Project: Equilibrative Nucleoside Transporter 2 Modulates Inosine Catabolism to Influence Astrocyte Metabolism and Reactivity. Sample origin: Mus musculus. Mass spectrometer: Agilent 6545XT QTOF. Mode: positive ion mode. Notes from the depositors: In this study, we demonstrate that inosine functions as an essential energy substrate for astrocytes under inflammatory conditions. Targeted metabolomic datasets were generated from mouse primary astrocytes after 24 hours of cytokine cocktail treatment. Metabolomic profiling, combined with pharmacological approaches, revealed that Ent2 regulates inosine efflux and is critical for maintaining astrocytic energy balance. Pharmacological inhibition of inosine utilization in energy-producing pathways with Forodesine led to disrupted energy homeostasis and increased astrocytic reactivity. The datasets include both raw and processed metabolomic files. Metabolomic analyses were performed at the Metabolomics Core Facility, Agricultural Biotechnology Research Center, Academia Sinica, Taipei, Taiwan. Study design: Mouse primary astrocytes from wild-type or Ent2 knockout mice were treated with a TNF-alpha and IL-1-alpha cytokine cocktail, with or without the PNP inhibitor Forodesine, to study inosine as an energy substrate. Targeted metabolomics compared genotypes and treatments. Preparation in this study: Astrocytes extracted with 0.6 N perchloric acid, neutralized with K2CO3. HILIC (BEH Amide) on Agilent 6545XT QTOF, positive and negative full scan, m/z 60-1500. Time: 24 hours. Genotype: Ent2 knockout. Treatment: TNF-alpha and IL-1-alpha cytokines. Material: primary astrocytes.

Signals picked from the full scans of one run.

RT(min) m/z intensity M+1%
3.03 1148.116 4.9e2 -
3.03 585.552 4.3e2 -
3.03 887.095 3.0e2 -
3.04 376.050 1.6e3 -
3.04 876.107 1.1e3 -
3.04 1023.102 6.8e2 56
3.04 1143.161 5.3e2 -
3.04 898.086 4.5e2 66
3.04 1018.147 4.2e2 -
3.04 96.996 3.6e2 -
3.04 150.000 3.6e2 -
3.05 751.092 1.1e3 25
3.05 108.995 4.0e2 -
3.06 525.043 6.2e2 -
3.06 539.020 5.3e2 -
3.06 160.108 3.2e2 -
3.06 400.027 2.8e2 -
3.07 288.983 6.2e2 -
3.08 112.076 1.5e3 -
3.08 186.160 1.2e3 -
3.08 420.014 9.3e2 -
3.08 295.000 5.6e2 -
3.08 545.027 5.2e2 -
3.08 153.138 4.5e2 -
3.08 435.985 4.3e2 -
3.08 80.050 3.1e2 -
3.09 123.055 1.5e3 -
3.09 271.158 9.8e2 -
3.09 332.956 6.2e2 -
3.09 441.995 5.7e2 -
3.09 310.965 4.8e2 -
3.09 457.966 3.8e2 -
3.09 78.034 3.5e2 -
3.09 79.042 3.4e2 -
3.10 185.960 1.4e3 -
3.10 316.981 1.0e3 -
3.10 163.969 8.4e2 -
3.10 463.978 5.0e2 -
3.10 479.951 4.1e2 -
3.10 248.149 3.7e2 -
3.10 328.222 3.0e2 -
3.11 92.050 1.5e3 -
3.11 59.060 1.3e3 -
3.11 172.181 7.3e2 -
3.11 95.061 7.2e2 -
3.11 129.102 6.6e2 -
3.11 111.055 5.1e2 -
3.11 164.128 5.0e2 -
3.11 202.101 4.5e2 -
3.11 123.091 3.6e2 -
3.12 90.091 1.0e3 -
3.12 261.174 7.9e2 -
3.12 229.155 6.0e2 -
3.12 93.057 5.5e2 -
3.12 304.169 4.9e2 -
3.12 182.082 3.4e2 -
3.13 101.008 5.9e2 -
3.13 91.054 4.1e2 -
3.13 427.377 3.7e2 -
3.13 158.092 1.5e3 -
3.13 73.085 1.3e3 -
3.13 96.080 7.9e2 -
3.13 109.101 4.3e2 -
3.13 213.207 4.0e2 -
3.13 130.085 3.2e2 -
3.14 113.115 1.1e3 -
3.14 130.159 9.2e2 -
3.14 123.081 6.7e2 -
3.14 139.076 5.4e2 -
3.14 119.089 4.3e2 -
3.14 93.012 2.7e2 -
3.15 82.998 1.4e3 -
3.15 110.071 1.1e3 -
3.15 90.110 6.6e2 -
3.15 81.070 6.4e2 -
3.15 167.107 6.1e2 -
3.15 156.077 4.4e2 -
3.15 105.954 4.3e2 -
3.15 143.018 4.0e2 -
3.16 103.955 1.1e3 -
3.16 198.087 6.3e2 -
3.16 114.066 5.1e2 -
3.16 217.118 4.4e2 -
3.16 129.066 4.4e2 -
3.16 112.087 4.4e2 -
3.16 153.091 3.4e2 -
3.16 78.985 2.8e2 -
3.17 204.134 7.0e2 -
3.17 149.024 4.4e2 -
3.17 205.060 4.1e2 -
3.17 262.981 3.9e2 -
3.17 148.097 3.8e2 -
3.17 101.071 3.6e2 -
3.18 109.076 1.1e3 -
3.18 103.086 8.2e2 -
3.18 113.071 5.9e2 -
3.18 189.086 5.4e2 -
3.18 223.977 5.3e2 -
3.18 126.103 5.2e2 -
3.18 95.086 5.1e2 -
3.18 208.133 4.9e2 -
3.18 124.086 3.7e2 -
3.18 296.243 3.5e2 -
3.18 250.891 3.3e2 -
3.18 156.147 3.0e2 -
3.18 86.060 1.5e3 -
3.18 83.911 1.3e3 -
3.18 222.113 8.0e2 -
3.18 147.077 7.4e2 -
3.18 113.060 4.8e2 -
3.19 112.077 7.0e2 -
3.19 158.997 4.6e2 -
3.19 71.069 3.7e2 -
3.19 81.913 2.9e2 -
3.19 121.040 2.9e2 -
3.20 246.108 1.3e3 -
3.20 335.106 1.1e3 -
3.20 97.065 7.4e2 -
3.20 157.169 6.8e2 -
3.20 139.051 5.9e2 -
3.20 399.347 4.3e2 -
3.20 101.060 4.2e2 -
3.20 239.223 3.3e2 -
3.20 155.082 2.5e2 -
3.21 194.117 1.2e3 -
3.21 122.081 8.0e2 -
3.21 268.090 7.3e2 -
3.21 201.102 5.5e2 -
3.21 128.071 4.0e2 -
3.21 55.054 3.9e2 -
3.21 121.102 3.6e2 -
3.21 288.289 3.5e2 -
3.21 246.138 3.0e2 -
3.22 125.107 1.3e3 -
3.22 187.108 9.6e2 -
3.22 82.065 8.6e2 -
3.22 202.180 6.5e2 -
3.22 100.040 6.3e2 -
3.22 122.096 4.0e2 -
3.22 108.080 3.8e2 -
3.22 110.096 1.3e3 -
3.22 143.154 5.3e2 -
3.22 152.071 4.7e2 -
3.22 124.076 4.6e2 -
3.22 229.082 2.9e2 -
3.23 75.092 7.1e2 -
3.23 142.142 6.0e2 -
3.23 93.070 4.6e2 -
3.23 320.164 3.5e2 -
3.24 198.197 1.4e3 -
3.24 214.154 1.3e3 -
3.24 162.899 7.1e2 -
3.24 169.097 6.4e2 -
3.25 298.813 1.1e3 -
3.26 372.751 1.2e3 -
3.27 316.784 1.2e3 -
3.27 428.795 1.4e3 -
3.27 180.872 1.2e3 -
3.27 414.762 7.9e2 -
3.27 430.792 6.3e2 -
3.27 332.816 4.9e2 -
3.28 608.717 1.6e3 -
3.28 706.693 1.3e3 52
3.28 610.714 1.1e3 -
3.28 316.919 8.3e2 -
3.28 528.770 7.4e2 -
3.28 218.942 5.2e2 -
3.28 724.722 4.8e2 -
3.29 804.670 1.5e3 45
3.29 472.804 1.4e3 -
3.29 904.642 1.1e3 43
3.29 624.748 1.0e3 -
3.29 670.754 8.8e2 -
3.29 902.646 7.7e2 84
3.29 1002.619 7.3e2 44
3.29 292.881 7.2e2 -
3.29 756.680 7.0e2 77
3.29 722.724 5.7e2 -
3.29 854.656 5.2e2 -
3.29 194.905 4.2e2 -
3.29 953.633 4.1e2 -
3.29 952.633 4.1e2 -
3.29 512.873 3.7e2 -
3.30 192.907 1.6e3 -
3.30 1100.595 1.3e3 39
3.30 584.813 1.2e3 -
3.30 1098.599 9.6e2 52
3.30 768.728 9.5e2 -
3.30 488.835 7.1e2 -
3.30 932.666 6.3e2 94
3.30 586.811 6.0e2 -
3.30 834.689 5.9e2 61
3.30 785.701 5.9e2 80
3.30 572.778 5.6e2 -
3.30 736.714 5.1e2 -
3.30 140.937 4.9e2 -
3.30 784.703 4.7e2 -
3.30 388.860 4.6e2 -
3.30 1030.642 3.4e2 -
3.31 866.707 9.2e2 -
